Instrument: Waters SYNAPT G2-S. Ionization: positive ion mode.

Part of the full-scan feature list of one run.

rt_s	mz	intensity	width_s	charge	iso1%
1550	1088.410	1.3e3	8	-	-
1553	773.300	1.2e3	10	1	68
1556	584.303	1.3e3	26	-	-
1558	753.324	1.1e3	17	-	-
1558	968.479	1.1e3	26	-	-
1560	1027.442	1.1e3	8	-	-
1561	1180.031	3.0e3	9	-	-
1562	1179.775	1.8e3	5	1	52
1562	1180.530	1.8e3	9	-	-
1563	769.297	1.9e3	109	-	-
1563	584.472	1.2e3	10	1	44
1563	790.397	5.3e3	300	-	-
1563	1179.779	2.2e3	5	2	123
1563	1087.410	1.5e3	13	-	-
1563	540.447	1.0e3	8	1	46
1566	850.363	2.8e3	46	-	-
1566	611.314	2.3e3	27	-	-
1566	332.267	1.5e3	5	-	-
1566	910.330	1.5e3	26	1	56
1566	631.256	1.3e3	21	-	-
1566	358.172	1.2e3	33	-	-
1569	751.231	9.4e3	6	1	43
1569	710.205	3.9e3	6	1	41
1569	693.179	2.8e3	5	1	33
1569	926.449	1.2e3	16	-	-
1572	962.732	1.4e3	10	1	37
1572	628.497	1.1e3	8	1	44
1572	811.333	1.1e3	2	-	-
1572	892.656	1.0e3	4	1	41
1573	285.334	3.2e3	10	-	-
1576	284.331	1.6e4	11	-	-
1576	909.328	1.8e3	35	1	43
1576	848.628	1.7e3	7	1	46
1576	538.251	1.3e3	36	1	27
1581	804.602	2.5e3	6	1	45
1585	760.576	4.4e3	7	1	36
1589	716.550	6.0e3	7	1	42
1590	870.304	1.1e3	22	-	-
1592	672.524	7.5e3	6	1	35
1592	693.451	1.2e3	6	1	30
1596	628.499	7.2e3	7	1	39
1600	308.294	1.7e4	5	1	20
1600	584.472	6.9e3	6	1	35
1600	605.401	1.2e3	6	1	26
1602	540.446	5.9e3	7	1	31
1602	561.376	1.1e3	4	-	-
1603	326.378	7.4e3	8	1	17
1604	496.420	2.6e3	7	1	33
1607	452.394	1.5e3	8	1	20
1607	435.367	1.3e3	7	1	15
1609	391.341	1.9e3	9	-	-
1611	552.277	1.1e3	30	-	-
1612	1046.380	1.4e3	6	-	-
1612	535.250	4.6e4	94	-	-
1612	789.395	8.6e3	305	-	-
1612	584.303	2.0e3	50	-	-
1612	593.218	1.6e3	39	-	-
1612	59.061	1.1e3	31	-	-
1612	592.219	2.5e3	123	-	-
1612	926.449	1.6e3	25	-	-
1612	813.289	1.2e3	2	-	-
1612	612.315	1.2e3	17	-	-
1614	210.991	2.0e3	65	-	-
1615	1087.409	1.6e3	27	-	-
1615	926.450	1.3e3	12	-	-
1615	716.333	1.2e3	33	1	37
1616	791.396	2.8e3	101	-	-
1616	225.006	1.8e3	39	-	-
1616	253.001	1.1e3	26	-	-
1616	552.277	1.3e3	43	-	-
1616	536.253	1.9e4	100	-	-
1617	415.157	5.6e3	79	1	35
1623	308.294	1.8e3	8	1	30
1624	716.333	1.1e3	24	-	-
1624	286.274	2.4e3	5	-	-
1624	371.100	1.5e3	5	-	-
1625	355.069	1.1e3	7	1	31
1625	228.017	1.8e3	55	-	-
1625	225.006	1.7e3	29	-	-
1626	591.217	5.5e3	169	-	-
1626	576.245	1.7e3	37	1	32
1626	593.223	1.2e3	3	-	-
1627	537.251	7.7e3	87	-	-
1627	459.475	4.7e3	32	-	-
1629	640.329	1.3e3	11	-	-
1630	770.300	1.1e3	19	-	-
1630	458.471	1.6e4	35	-	-
1636	593.218	1.3e3	22	-	-
1637	538.252	2.1e3	80	-	-
1637	891.418	1.1e3	4	-	-
1637	575.243	3.4e3	122	-	-
1637	651.185	1.2e3	4	-	-
1641	892.406	1.2e3	15	-	-
1643	1165.522	1.1e3	7	2	98
1644	1165.687	1.2e3	9	-	-
1647	630.254	3.5e3	75	1	54
1650	613.227	1.3e3	27	-	-
1650	813.290	1.3e3	32	-	-
1651	911.328	1.0e3	20	-	-
1654	905.695	1.6e3	13	-	-
1656	851.362	2.0e3	81	-	-
1658	904.691	3.1e3	12	-	-
1664	850.363	3.1e3	105	-	-
1664	811.337	1.7e3	68	-	-
1664	568.476	1.2e3	7	1	46
1666	524.451	1.1e3	7	1	32
1667	50.938	1.2e3	4	-	-
1667	50.802	1.1e3	10	-	-
1667	50.972	1.1e3	4	-	-
1667	851.366	1.7e3	21	-	-
1667	1180.529	1.2e3	9	-	-
1668	910.329	2.1e3	108	1	59
1668	242.284	1.8e3	19	1	20
1668	967.476	1.7e3	38	-	-
1668	50.931	1.3e3	10	-	-
1668	50.850	1.2e3	4	-	-
1668	50.757	1.1e3	11	-	-
1668	831.267	1.8e3	27	-	-
1668	1180.189	1.4e3	5	-	-
1668	50.798	1.4e3	8	-	-
1668	50.903	1.4e3	8	-	-
1668	50.845	1.3e3	9	-	-
1668	50.795	1.1e3	9	-	-
1668	50.854	1.1e3	10	-	-
1668	50.874	1.0e3	5	-	-
1668	50.838	1.3e3	6	-	-
1668	50.892	1.1e3	9	-	-
1670	50.809	2.6e3	3	-	-
1670	1180.195	2.5e3	7	-	-
1670	1180.361	2.1e3	7	-	-
1670	50.884	1.8e3	7	-	-
1670	371.185	1.4e3	37	1	33
1670	50.857	1.1e3	9	-	-
1671	50.900	1.3e3	8	-	-
1671	50.860	1.2e3	4	-	-
1671	50.792	1.1e3	10	-	-
1671	50.926	1.1e3	10	-	-
1671	50.888	1.1e3	8	-	-
1671	214.253	7.2e3	13	-	-
1671	50.834	1.6e3	8	-	-
1671	50.956	1.3e3	7	-	-
1671	50.895	1.2e3	9	-	-
1672	1179.860	1.5e3	4	-	-
1675	52.059	1.1e3	6	-	-
1677	730.567	1.2e3	10	1	47
1681	775.299	1.1e3	40	-	-
1681	808.335	1.1e4	184	-	-
1681	1047.385	2.6e3	32	-	-
1681	909.328	2.5e3	56	-	-
1681	358.172	1.3e3	36	-	-
1681	716.334	1.1e3	23	-	-
1681	686.538	1.9e3	6	1	39
1681	911.331	1.3e3	11	-	-
1685	642.513	3.1e3	8	1	38
1685	663.444	1.2e3	8	1	26
1685	54.552	1.1e3	12	-	-
1686	774.299	1.7e3	56	-	-
1686	54.604	1.2e3	5	-	-
1686	54.590	1.1e3	8	-	-
1687	849.361	4.7e3	184	-	-
1687	268.299	3.8e3	10	-	-
1687	598.487	3.8e3	6	1	31
1687	869.303	3.6e3	115	-	-
1687	830.266	2.8e3	101	-	-
1687	1194.198	2.7e3	8	2	127
1687	1194.533	2.6e3	10	-	-
1687	54.510	1.9e3	6	-	-
1687	473.317	1.9e3	9	1	50
1687	54.631	1.8e3	6	-	-
1687	619.417	1.8e3	6	-	-
1687	613.227	1.7e3	16	-	-
1687	54.501	1.6e3	8	-	-
1687	1194.869	1.5e3	10	-	-
1687	54.542	1.4e3	8	-	-
1687	1194.032	1.4e3	8	3	199
1687	54.575	1.4e3	11	-	-
1687	54.619	1.3e3	8	-	-
1687	54.671	1.2e3	5	-	-
1687	54.518	1.2e3	6	-	-
1687	54.489	1.2e3	10	-	-
1687	54.533	1.1e3	8	-	-
1687	54.586	1.1e3	11	-	-
1687	54.596	1.1e3	8	-	-
1687	54.623	1.0e3	10	-	-
1689	360.362	2.1e5	10	1	23
1691	554.461	4.0e3	7	1	32
1691	54.583	1.2e3	12	-	-
1691	575.393	1.2e3	5	1	24
1692	510.435	2.1e3	7	1	24
1695	1048.384	1.8e3	39	-	-
1696	515.412	1.5e3	100	-	-
1697	312.326	3.8e3	10	1	19
1697	58.386	1.2e3	8	-	-
1698	809.337	7.4e3	241	1	56
1698	58.397	1.2e3	5	-	-
1698	871.301	1.1e3	7	-	-
1698	58.350	1.0e3	9	-	-
1699	284.295	8.9e3	5	1	19
1699	58.337	1.6e3	6	-	-
1699	986.415	1.5e3	40	-	-
